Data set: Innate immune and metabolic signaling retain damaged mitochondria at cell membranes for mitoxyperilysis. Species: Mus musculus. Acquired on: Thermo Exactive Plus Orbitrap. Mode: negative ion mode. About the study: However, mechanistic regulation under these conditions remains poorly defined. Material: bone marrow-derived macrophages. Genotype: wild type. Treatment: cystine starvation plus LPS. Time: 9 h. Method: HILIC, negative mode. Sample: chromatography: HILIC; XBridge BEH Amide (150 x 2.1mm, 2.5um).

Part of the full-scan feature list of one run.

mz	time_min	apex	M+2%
282.957	18.02	2.0e7	2
96.970	18.02	1.7e7	-
364.961	18.02	1.6e7	2
446.963	18.02	1.2e7	2
178.973	18.02	1.1e7	-
528.966	18.02	7.9e6	3
610.971	18.02	5.4e6	4
260.975	18.02	4.4e6	-
714.957	18.02	4.0e6	5
632.953	18.02	3.9e6	-
78.959	18.02	3.5e6	-
796.961	18.02	3.2e6	7
200.954	18.02	2.5e6	-
878.965	18.02	2.0e6	-
692.975	18.02	1.6e6	-
838.006	18.02	1.5e6	-
550.948	18.02	1.4e6	-
797.004	18.02	1.3e6	-
756.002	18.02	1.3e6	-
424.898	18.02	1.1e6	-
218.078	18.02	1.1e6	-
229.012	18.06	3.0e6	-
116.972	18.06	2.8e6	-
302.533	18.06	1.5e6	-
879.007	18.06	1.2e6	-
186.038	18.10	2.0e7	-
104.035	18.10	7.8e6	-
432.047	18.10	4.2e6	-
268.041	18.10	2.0e6	-
760.063	18.10	1.9e6	-
350.044	18.13	3.8e6	-
514.050	18.13	3.4e6	-
596.053	18.13	3.1e6	-
678.059	18.13	2.2e6	-
214.048	18.17	7.6e6	-
296.051	18.17	2.3e6	-
460.057	18.17	1.1e6	-
613.141	18.25	1.2e6	-
256.091	18.33	1.3e6	-
131.083	18.33	1.2e6	-
